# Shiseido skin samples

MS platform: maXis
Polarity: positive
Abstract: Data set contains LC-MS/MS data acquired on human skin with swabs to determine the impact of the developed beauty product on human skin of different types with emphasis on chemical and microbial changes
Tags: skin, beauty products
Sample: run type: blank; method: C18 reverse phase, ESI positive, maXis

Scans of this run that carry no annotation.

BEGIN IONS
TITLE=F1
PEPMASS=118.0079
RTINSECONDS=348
101.023 100
END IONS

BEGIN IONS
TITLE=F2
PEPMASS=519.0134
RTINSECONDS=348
229.918 49
280.926 24
291.863 29
321.923 35
386.468 25
394.903 20
401.210 23
429.380 20
432.937 23
435.773 23
444.263 27
448.772 28
460.476 26
473.147 22
495.831 21
498.122 31
498.497 44
507.498 100
END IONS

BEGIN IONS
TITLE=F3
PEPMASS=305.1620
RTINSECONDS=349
181.162 69
203.083 100
297.902 50
END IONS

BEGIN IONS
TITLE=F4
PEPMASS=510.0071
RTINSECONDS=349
245.872 24
252.860 16
335.320 19
387.946 21
399.833 22
404.488 15
424.496 14
426.848 24
433.939 19
446.857 17
451.495 32
451.519 24
452.139 20
478.441 21
492.783 20
498.490 62
499.496 18
507.496 100
END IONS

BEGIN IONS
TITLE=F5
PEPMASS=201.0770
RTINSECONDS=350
164.969 85
175.087 70
178.974 47
179.097 100
179.188 13
182.984 85
192.979 68
END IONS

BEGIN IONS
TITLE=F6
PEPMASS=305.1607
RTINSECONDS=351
136.009 81
212.924 100
213.882 90
258.905 96
266.190 79
286.936 61
303.230 50
END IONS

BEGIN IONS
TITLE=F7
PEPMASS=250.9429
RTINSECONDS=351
117.088 21
178.907 18
180.926 25
194.910 23
209.946 20
214.919 15
216.942 34
221.923 22
222.920 25
227.957 21
231.930 47
233.086 18
234.951 100
240.930 40
248.922 17
250.939 74
END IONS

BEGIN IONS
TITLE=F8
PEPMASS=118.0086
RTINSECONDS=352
117.051 27
118.034 87
118.086 100
END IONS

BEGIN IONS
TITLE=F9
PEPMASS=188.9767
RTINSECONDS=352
170.963 100
END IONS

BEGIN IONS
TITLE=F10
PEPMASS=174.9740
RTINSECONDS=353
156.966 21
174.977 100
END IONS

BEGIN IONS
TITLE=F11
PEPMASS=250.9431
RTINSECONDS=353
158.931 18
182.934 36
194.952 29
195.908 24
203.916 24
209.949 35
211.027 30
213.917 17
215.917 16
222.943 17
232.930 77
233.105 22
234.950 90
239.937 21
250.940 100
END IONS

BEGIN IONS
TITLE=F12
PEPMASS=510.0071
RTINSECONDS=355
247.938 18
249.000 23
275.258 18
306.900 20
340.990 19
382.827 26
402.812 17
450.144 27
451.494 21
452.793 26
454.480 17
465.005 20
477.428 38
487.511 25
491.841 18
503.809 21
507.498 100
507.821 17
END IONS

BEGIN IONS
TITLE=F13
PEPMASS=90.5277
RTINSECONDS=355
79.017 50
88.024 100
END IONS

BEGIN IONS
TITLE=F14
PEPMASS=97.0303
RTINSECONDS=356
79.000 100
END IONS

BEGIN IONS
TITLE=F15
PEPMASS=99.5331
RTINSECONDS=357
88.023 100
91.030 41
97.029 41
END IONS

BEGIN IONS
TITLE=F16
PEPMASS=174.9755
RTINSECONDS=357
130.040 10
130.075 3
131.022 7
142.980 13
148.062 5
156.970 16
174.972 100
END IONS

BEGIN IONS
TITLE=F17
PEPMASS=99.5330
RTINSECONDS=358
79.018 34
88.023 100
91.089 3
97.029 17
98.030 19
END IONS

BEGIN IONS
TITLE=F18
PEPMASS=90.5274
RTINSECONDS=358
79.018 35
79.087 9
88.024 100
END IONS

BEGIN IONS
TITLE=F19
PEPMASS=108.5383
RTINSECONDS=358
88.510 5
98.513 100
99.531 17
END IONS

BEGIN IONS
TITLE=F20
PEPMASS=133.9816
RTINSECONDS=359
106.965 38
116.938 34
133.981 100
END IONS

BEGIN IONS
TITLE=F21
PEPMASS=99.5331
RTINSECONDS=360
79.019 49
80.019 8
86.007 7
88.024 100
97.030 58
END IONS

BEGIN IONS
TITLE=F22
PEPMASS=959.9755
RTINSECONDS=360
176.076 59
255.112 68
540.243 59
621.739 76
649.725 49
671.887 53
673.727 70
674.609 70
713.842 49
741.727 60
745.041 52
762.914 96
773.136 79
789.991 50
826.450 54
883.577 54
899.113 100
900.938 62
END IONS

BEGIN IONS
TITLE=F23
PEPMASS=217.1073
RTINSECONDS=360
135.271 1
174.978 12
195.460 14
206.600 12
217.105 100
END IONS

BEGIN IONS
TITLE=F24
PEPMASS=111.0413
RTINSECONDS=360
79.018 37
87.006 21
88.026 42
91.025 25
97.030 100
100.030 39
107.947 13
109.038 12
END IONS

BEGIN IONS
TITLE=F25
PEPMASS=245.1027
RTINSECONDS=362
149.045 15
208.932 5
209.927 11
218.026 16
221.042 17
228.979 9
232.934 18
245.100 100
END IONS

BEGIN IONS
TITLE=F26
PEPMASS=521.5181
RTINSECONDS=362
123.043 39
247.927 28
256.878 36
275.022 30
323.387 37
331.893 35
398.198 39
406.900 37
420.445 28
437.458 62
464.838 32
487.457 31
492.296 30
498.491 78
498.999 29
500.013 32
507.492 100
511.513 31
END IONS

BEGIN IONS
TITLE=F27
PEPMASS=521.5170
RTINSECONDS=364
247.933 23
277.855 24
322.885 44
352.784 23
354.795 24
404.989 27
422.346 27
455.496 23
476.883 22
479.809 23
480.137 24
480.480 28
495.798 31
498.494 53
506.820 34
507.500 100
507.590 22
507.996 41
END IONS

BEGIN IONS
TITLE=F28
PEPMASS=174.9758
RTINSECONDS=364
130.043 20
140.956 8
156.963 27
163.964 22
174.972 100
END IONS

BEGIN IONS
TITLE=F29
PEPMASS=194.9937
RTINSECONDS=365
135.043 27
148.941 32
161.955 42
167.960 28
168.210 11
175.970 23
176.978 100
184.015 28
194.991 99
END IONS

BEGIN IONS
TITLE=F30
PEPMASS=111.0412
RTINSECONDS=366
88.024 100
99.010 22
100.030 28
109.018 33
END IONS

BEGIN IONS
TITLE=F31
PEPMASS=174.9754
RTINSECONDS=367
120.957 27
124.974 13
135.972 25
142.987 34
156.961 9
165.960 32
174.972 100
END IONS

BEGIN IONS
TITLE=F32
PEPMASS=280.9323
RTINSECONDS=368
136.076 31
185.913 27
193.951 30
203.920 36
211.958 100
214.926 32
216.899 36
221.929 38
231.893 27
232.963 45
235.912 29
262.908 20
264.910 23
269.911 23
270.912 10
277.896 17
278.948 56
END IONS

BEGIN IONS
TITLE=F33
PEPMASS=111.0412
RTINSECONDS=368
88.022 42
97.029 100
100.031 23
END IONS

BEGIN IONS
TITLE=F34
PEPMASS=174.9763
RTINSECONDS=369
128.106 30
133.982 54
138.969 10
174.977 100
END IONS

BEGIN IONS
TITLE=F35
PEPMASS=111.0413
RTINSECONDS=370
79.017 32
88.024 100
90.919 11
91.017 8
91.972 21
91.996 28
97.030 37
END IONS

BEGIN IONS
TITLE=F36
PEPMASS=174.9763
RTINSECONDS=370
119.062 3
150.019 3
174.975 100
END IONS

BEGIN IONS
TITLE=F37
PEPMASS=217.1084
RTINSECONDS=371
216.112 5
217.106 100
END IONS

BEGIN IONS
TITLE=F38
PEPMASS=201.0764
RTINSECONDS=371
96.939 53
124.831 20
182.955 100
END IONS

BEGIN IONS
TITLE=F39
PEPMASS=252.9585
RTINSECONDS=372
193.105 23
198.930 19
216.939 21
223.936 4
234.949 100
248.935 33
END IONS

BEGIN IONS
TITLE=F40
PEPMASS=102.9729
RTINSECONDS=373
79.019 26
84.961 100
84.984 18
100.033 24
102.976 15
END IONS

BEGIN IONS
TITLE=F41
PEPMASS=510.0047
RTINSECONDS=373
268.942 32
275.892 31
315.973 22
356.907 25
357.324 23
359.871 27
382.293 23
398.856 24
405.444 34
449.779 25
454.932 29
465.839 32
480.483 38
491.947 23
498.518 31
499.993 24
506.836 27
507.504 100
END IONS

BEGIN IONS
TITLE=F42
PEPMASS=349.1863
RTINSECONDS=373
185.906 15
232.927 16
261.015 21
261.873 12
266.951 17
277.874 17
280.928 11
290.929 11
291.033 14
305.379 20
307.894 14
329.889 20
331.905 14
332.889 10
336.852 10
338.890 23
347.176 14
349.182 100
END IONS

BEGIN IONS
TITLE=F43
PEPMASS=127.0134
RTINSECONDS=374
84.959 100
85.881 6
89.966 47
99.003 28
107.973 39
127.011 59
END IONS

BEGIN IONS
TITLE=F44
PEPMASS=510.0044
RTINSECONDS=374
248.918 21
359.887 14
368.879 15
408.010 14
409.365 15
424.993 13
464.475 18
467.150 16
478.018 15
480.497 15
481.477 16
485.256 27
489.901 26
492.536 13
498.490 47
499.011 18
507.498 100
507.989 31
END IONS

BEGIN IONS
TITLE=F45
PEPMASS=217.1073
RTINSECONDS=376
156.943 8
198.996 8
200.968 16
214.941 7
217.107 100
END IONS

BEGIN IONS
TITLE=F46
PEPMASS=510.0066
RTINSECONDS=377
150.967 20
281.887 17
307.033 19
344.880 15
364.781 17
392.836 18
400.852 29
416.853 24
436.829 20
440.154 40
474.813 15
480.479 32
490.004 18
495.018 15
498.129 23
498.493 27
507.499 100
507.808 50
END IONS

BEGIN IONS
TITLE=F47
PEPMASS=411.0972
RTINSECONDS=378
277.211 3
302.887 4
306.895 8
308.177 20
310.882 8
340.971 10
350.860 16
350.899 11
352.859 12
359.908 17
372.343 11
372.907 13
384.956 11
387.881 5
392.925 10
393.895 9
394.849 7
411.094 100
END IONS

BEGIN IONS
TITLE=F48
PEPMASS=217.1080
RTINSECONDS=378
106.059 5
196.049 19
199.955 15
210.972 19
217.106 100
END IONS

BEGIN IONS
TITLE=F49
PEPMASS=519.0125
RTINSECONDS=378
165.945 14
227.932 17
248.920 13
315.238 14
343.316 22
350.969 23
396.856 21
424.128 21
436.293 25
436.849 14
447.840 15
450.488 20
474.815 17
498.492 58
498.823 20
499.003 13
507.508 100
516.499 38
END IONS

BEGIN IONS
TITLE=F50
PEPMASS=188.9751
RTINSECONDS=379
121.101 25
148.080 24
170.962 34
188.977 100
END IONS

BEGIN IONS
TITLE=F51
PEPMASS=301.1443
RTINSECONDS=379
193.946 100
205.035 66
231.894 83
252.940 91
272.924 50
283.164 59
284.180 52
298.913 88
END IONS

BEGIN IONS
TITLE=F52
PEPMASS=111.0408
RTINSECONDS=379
79.017 42
88.025 69
91.028 29
97.029 100
97.113 4
100.030 14
105.870 14
106.034 13
109.050 21
END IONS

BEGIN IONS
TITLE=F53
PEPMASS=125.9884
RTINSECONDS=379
84.956 70
106.568 100
END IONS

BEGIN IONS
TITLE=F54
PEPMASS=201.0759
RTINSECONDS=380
140.960 15
173.935 13
192.957 17
195.025 9
201.073 100
END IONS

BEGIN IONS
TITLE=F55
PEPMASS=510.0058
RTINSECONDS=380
290.898 20
308.922 23
390.032 25
394.824 20
395.482 31
396.852 32
402.344 22
424.949 20
442.486 29
453.782 22
455.813 22
458.879 29
470.962 27
480.985 25
498.495 21
500.477 30
507.504 100
508.007 45
END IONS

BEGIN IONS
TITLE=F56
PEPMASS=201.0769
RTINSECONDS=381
176.960 15
193.950 19
201.074 100
END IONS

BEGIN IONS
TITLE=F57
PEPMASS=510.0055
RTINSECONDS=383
249.927 26
305.903 39
322.171 36
348.907 31
366.774 25
372.265 34
374.853 21
418.780 25
420.391 24
453.777 22
480.482 32
486.803 37
490.863 47
498.488 39
501.327 33
501.563 31
507.495 100
508.381 23
END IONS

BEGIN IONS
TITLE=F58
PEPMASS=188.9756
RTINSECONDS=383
147.097 40
152.954 100
170.964 91
185.036 46
188.978 80
END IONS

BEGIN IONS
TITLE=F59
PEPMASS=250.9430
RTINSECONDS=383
183.936 25
195.136 28
203.914 11
210.077 5
222.022 38
222.942 16
232.925 44
234.957 29
240.929 24
250.941 100
END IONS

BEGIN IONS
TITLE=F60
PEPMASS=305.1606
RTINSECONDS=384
273.073 9
303.235 11
305.158 100
END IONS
